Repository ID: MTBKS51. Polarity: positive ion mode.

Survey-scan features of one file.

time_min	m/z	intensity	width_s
4.59	287.048	4.4e1	4
4.60	528.040	1.2e2	4
4.60	632.055	1.1e2	3
4.60	674.091	8.4e1	3
4.60	601.135	3.5e1	4
4.63	206.079	3.5e1	3
4.63	182.975	3.4e1	6
4.64	503.177	7.1e1	4
4.65	110.017	4.2e1	58
4.68	540.216	3.7e1	3
4.68	219.097	7.8e1	3
4.71	512.187	5.3e1	3
4.72	374.136	4.6e1	3
4.74	306.090	4.0e1	2
4.74	154.987	3.7e1	8
4.77	325.100	4.1e1	6
4.78	436.168	7.6e1	3
4.78	355.109	5.3e1	6
4.79	441.124	8.7e1	4
4.79	457.094	3.7e1	4
4.81	102.012	5.1e1	22
4.86	411.996	7.2e1	5
4.86	545.107	4.2e1	6
4.87	679.126	1.4e2	4
4.87	379.033	1.2e2	3
4.87	719.082	1.2e2	3
4.87	681.136	1.2e2	3
4.87	1059.110	8.6e1	2
4.87	1073.112	8.3e1	4
4.87	1386.225	7.8e1	3
4.87	619.054	7.6e1	4
4.87	531.090	6.2e1	4
4.87	1413.175	5.0e1	3
4.87	665.113	4.7e1	4
4.87	1043.166	4.7e1	4
4.87	1399.164	4.5e1	3
4.87	601.039	4.5e1	3
4.87	1019.189	4.5e1	4
4.87	663.096	4.4e1	3
4.87	700.608	4.4e1	3
4.88	392.031	1.4e2	5
4.88	517.113	1.2e2	5
4.88	633.084	1.2e2	4
4.88	987.152	9.6e1	3
4.88	513.074	9.4e1	4
4.88	383.100	8.7e1	2
4.88	738.076	7.4e1	5
4.88	503.101	6.4e1	2
4.88	513.187	5.5e1	4
4.88	426.148	5.2e1	4
4.88	720.098	5.2e1	3
4.88	331.110	5.1e1	5
4.88	988.174	5.0e1	4
4.88	1419.182	4.5e1	3
4.88	514.088	4.2e1	4
4.89	350.000	1.3e2	6
4.89	327.058	7.2e1	3
4.89	413.003	6.9e1	3
4.89	351.007	6.0e1	5
4.89	355.056	5.7e1	4
4.89	739.053	5.6e1	8
4.89	367.003	4.4e1	4
4.90	147.043	5.8e1	4
4.90	825.280	3.9e1	4
4.90	369.083	3.5e1	3
4.90	438.028	3.4e1	6
4.90	457.094	1.1e2	4
4.90	464.199	1.0e2	5
4.90	229.975	7.1e1	10
4.90	419.147	4.7e1	4
4.91	469.166	4.4e1	3
4.92	251.182	4.8e1	4
4.94	561.139	1.0e2	4
4.94	365.162	7.5e1	3
4.94	132.048	4.2e1	3
4.95	254.081	7.2e1	4
4.95	416.128	5.4e1	3
4.95	890.052	5.1e1	3
4.95	229.970	4.8e1	4
4.96	363.058	1.2e2	4
4.96	719.073	1.1e2	4
4.96	393.990	8.3e1	6
4.96	529.009	6.8e1	4
4.96	679.118	6.4e1	5
4.96	733.059	6.3e1	4
4.96	327.063	5.2e1	4
4.96	732.065	4.3e1	5
4.96	889.035	3.7e1	4
4.96	698.165	1.4e2	3
4.96	1075.120	1.1e2	3
4.96	339.065	1.0e2	10
4.96	372.118	7.9e1	6
4.96	738.060	6.0e1	4
4.96	207.416	5.3e1	2
4.96	342.082	5.2e1	4
4.96	383.098	4.4e1	3
4.96	326.047	3.9e1	7
4.96	386.128	3.6e1	3
4.97	339.059	1.2e2	8
5.01	114.037	5.8e1	4
5.01	178.035	8.5e1	4
5.01	154.988	3.8e1	5
5.06	191.028	4.2e1	6
5.08	573.245	3.7e1	5
5.09	207.138	3.6e1	4
5.10	335.058	4.1e1	6
5.18	325.097	3.9e1	3
5.18	222.095	4.9e1	4
5.20	238.091	3.4e1	4
5.22	154.991	3.5e1	4
5.23	169.974	3.5e1	3
5.25	154.985	5.1e1	7
5.26	472.139	3.3e1	6
5.30	747.290	7.6e1	5
5.33	839.294	5.6e1	5
5.39	502.156	7.7e1	6
5.39	541.173	4.7e1	4
5.40	592.155	9.6e1	3
5.40	1202.348	6.0e1	5
5.41	207.065	6.4e1	8
5.43	467.088	6.9e1	4
5.43	593.160	4.9e1	6
5.44	366.169	3.9e1	2
5.45	592.161	7.5e1	3
5.45	624.201	5.1e1	6
5.47	102.015	5.3e1	4
5.47	154.990	4.3e1	9
5.52	610.187	5.0e1	11
5.54	110.019	4.1e1	5
5.68	575.155	1.1e2	7
5.69	665.260	5.5e1	4
5.71	202.123	7.2e1	6
5.71	665.249	5.1e1	7
5.71	207.153	4.9e1	5
5.72	777.299	8.8e1	4
5.72	603.260	1.4e2	7
5.72	207.061	6.1e1	7
5.72	370.118	5.9e1	5
5.72	457.191	5.9e1	4
5.72	154.987	5.2e1	13
5.73	592.155	5.7e1	6
5.75	309.223	4.7e1	7
5.75	182.975	3.7e1	3
5.78	309.218	4.5e1	4
5.81	439.179	3.6e1	7
5.84	551.082	3.5e1	3
5.87	154.991	4.2e1	4
5.89	414.151	4.9e1	6
5.89	398.156	4.2e1	7
5.89	236.112	8.5e1	6
5.89	252.105	6.8e1	4
5.89	202.122	4.8e1	2
5.89	451.065	3.5e1	3
5.91	154.988	5.3e1	17
5.94	112.015	3.7e1	30
5.97	369.111	4.4e1	5
6.00	325.103	4.6e1	7
6.06	159.963	3.3e1	12
6.11	128.951	8.5e1	71
6.12	543.186	6.1e1	4
6.19	141.959	9.1e1	130
6.24	575.156	8.0e1	15
6.27	154.988	5.3e1	27
6.27	154.990	4.0e1	4
6.32	596.093	4.6e1	7
6.33	191.143	4.3e1	7
6.33	596.100	5.5e1	5
6.34	191.139	4.3e1	9
6.35	525.180	8.7e1	9
6.35	597.110	3.6e1	3
6.49	186.956	1.0e2	37
6.49	171.992	3.7e1	8
6.52	130.007	7.8e1	100
6.57	102.013	5.7e1	117
6.57	111.983	4.2e1	15
6.79	154.990	5.3e1	8
6.85	143.040	4.0e1	21
6.91	182.979	3.6e1	3
6.93	111.984	4.5e1	8
6.98	158.002	1.2e2	135
7.12	203.044	3.8e1	5
7.15	202.051	8.3e1	11
7.16	154.989	5.3e1	20
7.17	171.992	3.4e1	31
7.17	163.039	3.3e1	11
7.24	186.955	9.9e1	13
7.24	111.985	4.2e1	5
7.25	182.973	4.0e1	9
7.28	143.040	3.8e1	45
7.30	130.007	8.2e1	73
7.37	111.982	4.8e1	11
7.37	154.992	5.0e1	11
7.42	102.013	4.9e1	59
7.48	141.960	8.4e1	94
7.53	186.954	1.0e2	6
7.56	154.986	5.7e1	12
7.58	111.984	4.0e1	11
7.73	186.958	1.0e2	4
7.79	111.983	4.8e1	17
7.83	159.968	3.3e1	6
7.89	159.964	3.4e1	5
7.92	141.957	7.3e1	6
7.95	518.093	4.3e1	5
7.97	111.982	4.1e1	24
7.97	171.993	3.8e1	14
7.97	130.966	1.3e2	289
7.98	158.002	1.2e2	233
7.98	482.212	5.9e1	10
8.19	228.195	5.8e1	10
8.24	128.951	9.5e1	186
8.25	102.013	4.9e1	17
8.25	130.008	8.8e1	30
8.30	661.231	5.0e1	6
8.32	154.987	5.8e1	9
8.34	154.992	5.3e1	8
8.36	111.985	3.8e1	9
8.41	186.956	1.1e2	59
8.41	154.991	4.6e1	4
8.43	102.012	3.7e1	5
8.47	159.963	3.5e1	17
8.48	182.974	4.2e1	5
8.52	102.013	4.4e1	21
8.52	169.978	3.6e1	16
8.57	182.978	3.9e1	3
8.67	154.991	4.2e1	10
8.82	130.008	8.0e1	71
8.84	171.992	3.4e1	19
8.86	675.244	6.1e1	8
8.89	159.966	3.4e1	21
8.93	105.070	1.2e2	7
8.93	432.225	1.0e2	8
8.93	121.065	7.5e1	13
8.93	790.351	5.9e1	5
8.93	425.126	4.9e1	7
8.93	675.249	3.5e1	10
8.94	474.233	8.2e1	8
8.94	267.121	7.7e1	4
8.94	409.148	5.2e1	4
8.96	281.100	3.6e1	5
8.97	409.154	5.1e1	8
9.05	474.238	5.3e1	8
9.06	419.217	6.4e1	11
9.07	154.989	6.0e1	18
9.07	409.149	4.2e1	8
9.09	389.172	3.4e1	7
9.10	169.979	3.6e1	15
9.17	141.960	7.7e1	40
9.19	419.214	4.4e1	16
9.19	474.231	4.3e1	5
9.20	154.989	5.6e1	24
9.24	288.286	7.1e1	8
9.26	186.956	1.1e2	48
9.27	474.237	3.6e1	8
9.30	242.282	8.2e1	11
9.30	141.958	6.2e1	3
9.31	111.984	3.7e1	17
9.36	139.983	3.3e1	3
9.39	404.193	4.5e1	7
9.39	432.232	4.4e1	6
9.41	474.234	3.8e1	4
9.41	169.979	3.4e1	9
9.45	182.979	3.9e1	6
9.51	242.285	4.3e1	7
9.56	154.989	4.8e1	7
9.59	242.277	3.8e1	5
9.67	186.956	1.1e2	58
9.67	141.960	8.0e1	49
9.72	182.975	4.7e1	8
9.73	111.985	3.4e1	6
9.74	242.280	4.6e1	10
9.80	102.012	4.3e1	6
9.81	325.232	5.2e1	16
9.83	130.008	7.7e1	150
9.86	186.959	9.4e1	6
9.86	154.990	5.0e1	13
9.91	182.974	4.8e1	4
9.95	182.979	4.1e1	5
10.02	139.988	3.6e1	25
10.13	102.019	4.0e1	4
10.14	154.992	3.9e1	5
10.15	154.989	5.1e1	11
10.19	346.288	4.3e1	8
10.20	141.960	6.6e1	7
10.24	182.974	3.8e1	5
10.25	184.983	4.1e1	12
10.31	354.278	4.6e1	5
10.33	139.986	3.9e1	5
10.49	102.013	3.8e1	8
10.54	139.989	4.2e1	8
10.54	354.278	3.6e1	8
10.56	154.989	4.6e1	4
10.59	141.960	7.2e1	34
10.63	186.955	8.9e1	4
10.66	139.986	3.7e1	11
10.76	184.984	4.0e1	25
10.77	186.956	7.6e1	11
10.85	182.974	6.1e1	9
10.88	128.950	4.6e1	6
10.90	141.960	7.2e1	32
10.98	182.971	5.2e1	4
10.98	154.988	4.0e1	10
10.98	101.070	3.4e1	33
11.00	110.018	6.6e1	432
11.04	130.966	5.3e1	36
11.04	128.951	5.6e1	33
11.09	184.982	4.9e1	4
11.11	186.958	8.8e1	12
11.20	115.964	3.5e1	45
11.26	186.958	7.9e1	27
11.28	149.954	3.6e1	20
11.31	154.988	4.4e1	5
11.32	182.981	4.2e1	5
11.41	139.989	5.5e1	9
11.49	158.002	9.6e1	128
11.56	184.983	5.3e1	23
11.59	186.961	6.8e1	6
11.59	143.960	3.5e1	8
11.61	101.070	3.9e1	35
11.63	130.968	4.6e1	11
11.67	141.959	6.2e1	26
11.68	335.269	4.9e1	10
11.68	130.967	4.1e1	13
11.75	140.995	3.6e1	32
11.75	184.984	5.1e1	12
11.75	101.068	3.7e1	4
11.77	335.272	5.3e1	3
11.77	616.442	4.8e1	6
11.84	149.954	3.6e1	6
11.85	186.963	7.1e1	5
11.86	366.315	5.2e1	5
11.86	130.966	3.4e1	8
11.86	454.358	6.4e1	7
11.90	396.322	6.2e1	13
11.91	115.965	3.6e1	41
11.91	186.959	6.6e1	4
11.98	440.342	1.0e2	5
11.98	366.316	5.3e1	10
11.98	485.375	3.9e1	22
12.00	410.339	5.8e1	9
12.01	141.959	5.5e1	14
12.05	441.348	3.8e1	14
12.08	186.963	6.6e1	7
12.08	401.278	3.4e1	12
12.08	423.322	4.1e1	16
12.10	410.335	6.6e1	4
12.10	542.410	4.3e1	17
12.11	130.008	5.3e1	44
12.11	291.247	3.3e1	8
12.12	149.953	4.0e1	37
12.12	586.425	3.5e1	7
12.13	498.385	6.0e1	50
12.13	424.346	3.7e1	14
12.15	141.959	6.2e1	11
12.17	379.292	5.3e1	4
12.18	335.271	7.5e1	27
12.18	380.320	3.9e1	13
12.18	143.961	3.4e1	31
12.19	186.981	3.4e1	3
12.20	291.246	3.5e1	4
12.21	542.407	4.9e1	20
12.22	572.419	8.9e1	35
12.22	454.361	7.1e1	33
12.23	379.298	5.5e1	3
12.23	485.369	4.9e1	11
12.24	616.444	5.6e1	31
12.25	528.394	1.1e2	43
12.27	572.412	7.8e1	11
12.30	186.964	7.4e1	6
12.30	529.400	4.5e1	36
12.30	410.336	6.8e1	24
12.31	335.274	6.0e1	3
12.31	366.316	5.9e1	11
12.31	401.276	3.4e1	7
12.32	484.370	1.4e2	43
12.33	380.313	4.4e1	5
12.34	440.347	1.1e2	45
12.35	140.996	3.6e1	7
12.35	600.453	3.3e1	4
12.35	396.323	5.9e1	10
12.36	379.298	5.7e1	7
12.37	556.424	3.6e1	5
12.40	143.961	4.1e1	9
12.41	141.961	5.8e1	11
12.44	380.324	4.1e1	6
12.45	512.393	3.7e1	16
12.45	141.956	3.6e1	4
12.47	149.023	1.0e2	36
12.47	182.970	5.1e1	6
12.49	100.508	6.2e1	47
12.49	528.397	6.0e1	16
12.49	396.320	4.2e1	10
12.55	154.983	4.7e1	4
12.56	143.959	3.8e1	2
12.61	141.959	4.7e1	5
12.63	600.453	3.7e1	4
12.63	184.983	6.8e1	9
12.63	556.421	5.2e1	13
12.63	279.156	3.6e1	16
12.66	141.958	5.2e1	11
12.68	468.369	4.5e1	6
